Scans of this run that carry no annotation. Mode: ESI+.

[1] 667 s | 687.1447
687.144, 100
685.444, 2
679.469, 1
668.130, 1
667.795, 1
667.461, 1
621.424, 1
563.383, 1
554.382, 1
525.355, 1
505.340, 1
496.337, 1
467.818, 1
467.317, 1
447.296, 1
438.795, 1
438.292, 1
409.272, 1
389.256, 1
380.250, 1
117.092, 1

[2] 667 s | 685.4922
679.470, 100
667.799, 38
667.462, 44
621.424, 84
563.384, 68
554.377, 47
525.857, 36
525.358, 56
505.340, 79
496.336, 73
467.816, 45
467.314, 84
447.296, 88
438.795, 61
438.293, 90
409.774, 39
409.271, 93
389.255, 76
380.249, 70
313.202, 45
186.125, 37
117.093, 37

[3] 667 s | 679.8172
677.463, 62
677.128, 91
676.793, 81
554.378, 43
525.858, 39
525.358, 51
505.341, 43
496.838, 40
496.334, 83
467.315, 100
447.298, 77
438.793, 48
438.295, 99
409.773, 37
409.272, 79
389.256, 80
380.250, 83
365.140, 97
351.226, 36
337.107, 43
175.135, 46
117.092, 53

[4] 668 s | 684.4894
680.470, 36
679.469, 95
621.427, 79
563.382, 65
554.374, 41
525.355, 68
505.342, 77
496.837, 45
496.334, 81
467.818, 56
467.314, 92
447.298, 100
438.795, 48
438.291, 94
409.773, 44
409.270, 98
389.256, 97
380.250, 59
313.202, 40
186.125, 34
175.134, 43
117.092, 53

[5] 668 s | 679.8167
677.466, 32
677.129, 44
676.794, 35
621.430, 35
563.384, 31
525.360, 53
505.341, 37
496.836, 54
496.338, 74
467.815, 40
467.314, 100
447.297, 75
438.796, 40
438.293, 100
409.774, 35
409.272, 91
389.257, 56
380.251, 72
365.141, 51
351.227, 37
175.134, 45
117.092, 52

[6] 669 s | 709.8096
707.499, 3
707.166, 2
706.822, 6
706.492, 6
706.155, 7
688.480, 5
688.144, 9
687.813, 28
687.479, 65
687.144, 100
686.809, 79
686.142, 3
668.459, 3
667.800, 3
663.466, 5
608.394, 2
607.396, 5
551.335, 4
495.278, 3
366.141, 6
365.141, 18

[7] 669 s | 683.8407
679.467, 83
621.428, 63
563.382, 55
554.377, 40
525.860, 32
525.358, 52
505.341, 65
496.333, 62
467.816, 50
467.314, 100
447.299, 97
438.796, 53
438.292, 73
409.774, 39
409.271, 91
389.255, 78
380.248, 58
371.244, 33
351.229, 39
313.202, 34
186.125, 34
117.092, 42

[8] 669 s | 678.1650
554.380, 38
525.357, 53
505.340, 31
496.837, 35
496.334, 73
467.815, 49
467.314, 97
447.297, 73
438.795, 44
438.293, 100
409.773, 33
409.271, 90
389.256, 69
380.754, 29
380.250, 87
371.244, 29
365.140, 37
351.228, 40
337.107, 28
313.201, 39
175.134, 32
117.092, 32

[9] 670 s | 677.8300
563.385, 25
554.380, 34
525.860, 26
525.358, 57
505.339, 26
496.839, 29
496.335, 54
467.818, 33
467.315, 97
447.298, 67
438.795, 41
438.294, 100
409.775, 34
409.273, 84
389.255, 68
380.250, 64
365.141, 33
351.228, 36
331.213, 26
313.203, 36
175.134, 36
117.092, 46

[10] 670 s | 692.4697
692.469, 100
690.553, 17
689.531, 29
689.477, 14
689.345, 13
689.148, 46
688.818, 93
688.478, 28
679.475, 28
668.470, 19
668.137, 39
667.801, 71
667.460, 71
621.422, 19
563.378, 16
505.345, 18
365.153, 16
307.105, 11
233.175, 11
232.116, 13
175.135, 11
174.076, 14

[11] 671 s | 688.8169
687.145, 100
686.810, 88
686.461, 3
685.445, 2

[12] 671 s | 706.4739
688.148, 9
687.815, 22
687.478, 63
687.144, 97
686.811, 100
663.463, 4
607.398, 4
551.339, 9
495.269, 5
438.302, 2
366.145, 4
365.139, 9

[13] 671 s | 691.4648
691.466, 6
689.152, 3
688.817, 13
688.482, 44
688.147, 100
687.813, 98
687.479, 20
687.144, 8
668.124, 2
667.793, 2
667.462, 4

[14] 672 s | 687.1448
687.145, 100
685.445, 3
679.469, 1
621.426, 1
563.385, 1
525.356, 1
505.341, 1
496.839, 1
496.335, 1
467.314, 1
447.298, 1
438.796, 1
438.293, 1
409.775, 1
409.272, 1
389.255, 1
380.249, 1

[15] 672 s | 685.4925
679.471, 89
621.427, 69
563.382, 64
554.381, 41
525.356, 53
505.339, 76
496.837, 44
496.336, 73
467.816, 47
467.315, 100
447.298, 99
438.794, 47
438.293, 96
409.773, 54
409.272, 94
389.257, 75
380.250, 57
351.228, 38
331.211, 38
186.125, 39
175.134, 36
117.092, 53

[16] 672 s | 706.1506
706.155, 61
688.151, 10
687.813, 25
687.478, 59
687.146, 100
686.808, 98
686.129, 2
663.463, 3
607.398, 4
551.340, 3
495.273, 2
366.145, 3
365.140, 14

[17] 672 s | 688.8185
687.144, 100
686.809, 87

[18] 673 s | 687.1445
687.145, 100
685.445, 2
679.469, 1
621.428, 1
563.385, 1
525.357, 1
505.339, 1
496.336, 1
467.315, 1
447.299, 1
438.798, 1
438.293, 1
409.271, 1
389.255, 1
380.251, 1

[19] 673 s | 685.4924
680.473, 36
679.468, 93
621.428, 71
583.398, 31
563.383, 55
554.377, 43
525.356, 58
505.340, 67
496.838, 40
496.337, 79
467.815, 50
467.315, 100
447.299, 89
438.794, 41
438.293, 95
409.774, 46
409.271, 86
389.255, 68
380.250, 66
351.230, 31
175.134, 34
117.092, 46

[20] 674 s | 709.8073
707.826, 2
707.496, 8
707.157, 13
706.826, 34
706.490, 37
706.156, 32
688.484, 3
688.145, 8
687.812, 31
687.478, 71
687.144, 100
686.810, 82
366.145, 5
365.138, 12

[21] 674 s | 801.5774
795.548, 35
783.877, 19
737.514, 20
687.819, 71
687.477, 35
687.142, 100
686.809, 64
613.425, 27
612.425, 22
554.381, 38
525.859, 28
525.351, 22
496.840, 19
496.337, 45
467.815, 24
467.320, 37
438.296, 24
409.274, 26
389.259, 22
186.126, 22
175.136, 22
117.094, 31

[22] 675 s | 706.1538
706.156, 100
688.146, 8
687.811, 18
687.478, 48
687.144, 77
686.809, 82
679.465, 2
505.334, 2
496.337, 2
447.299, 3
438.285, 2
389.253, 2
366.142, 2
365.140, 15

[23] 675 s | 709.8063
707.828, 4
707.492, 12
707.157, 23
706.824, 51
706.490, 58
706.156, 36
705.818, 2
688.478, 4
688.146, 10
687.812, 28
687.477, 62
687.143, 100
686.809, 85
366.142, 4
365.140, 14

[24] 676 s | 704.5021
702.158, 4
701.486, 5
688.144, 6
687.815, 15
687.477, 51
687.143, 82
686.807, 100
679.470, 5
621.422, 6
563.377, 5
525.360, 5
467.313, 9
447.297, 5
445.285, 3
438.294, 4
409.272, 5
371.243, 4
365.139, 30
351.229, 5
186.124, 3
99.080, 3
81.035, 4

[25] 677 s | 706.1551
706.156, 100
688.149, 2
687.814, 8
687.479, 19
687.145, 36
686.810, 31
622.429, 1
621.419, 1
563.386, 1
554.374, 1
496.339, 2
467.810, 1
467.313, 2
447.300, 1
438.295, 2
409.776, 1
409.275, 1
389.257, 1
380.248, 1
366.141, 1
365.139, 8
117.091, 1

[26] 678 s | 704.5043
687.811, 19
687.479, 45
687.143, 99
686.809, 100
679.467, 9
621.435, 6
583.398, 5
563.383, 8
525.354, 7
505.351, 7
496.834, 6
496.335, 14
467.813, 10
467.314, 11
447.296, 9
438.294, 16
389.252, 8
365.140, 34
186.126, 6
175.134, 6
117.092, 6
115.076, 6

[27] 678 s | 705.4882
705.484, 100
687.813, 13
687.478, 25
687.142, 44
686.810, 44
679.470, 5
621.422, 4
505.340, 4
496.836, 3
496.334, 5
467.815, 3
467.314, 5
447.297, 5
438.793, 3
438.295, 4
409.273, 4
389.256, 5
380.252, 3
366.144, 3
365.141, 14
117.091, 4
115.076, 3

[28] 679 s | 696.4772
696.475, 100
693.572, 13
680.803, 8
621.424, 8
583.406, 7
554.881, 7
554.375, 11
525.868, 6
525.354, 8
505.339, 7
496.836, 10
496.337, 8
467.312, 21
447.297, 11
438.795, 7
438.291, 14
437.291, 7
409.266, 15
408.266, 7
389.254, 8
380.249, 7
175.134, 9

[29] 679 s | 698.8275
697.146, 26
696.813, 58
696.477, 100
696.140, 55
679.460, 7
525.357, 15
505.340, 8
496.332, 16
467.822, 9
467.316, 13
447.299, 11
438.293, 19
409.776, 7
409.273, 10
408.262, 9
389.256, 15
380.249, 14
313.198, 8
233.176, 10
175.135, 10
157.124, 8
117.093, 10

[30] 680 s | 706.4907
706.491, 100
688.151, 1
687.811, 2
687.476, 5
687.143, 8
686.806, 9
679.476, 1
621.424, 1
563.383, 1
554.377, 1
525.353, 1
496.337, 1
467.317, 1
447.298, 1
438.795, 1
438.292, 1
409.272, 1
389.254, 1
380.250, 1
365.139, 3
313.201, 1
117.091, 1

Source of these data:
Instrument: maXis
Study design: Test of swab sampling for the International Space Station project. Swabs were loaded at different dose levels and compared with transfer controls, plate blanks and pooled QC samples.
Material: swab
Dose: low
Dataset: International Space Station Swab Testing - Maxis
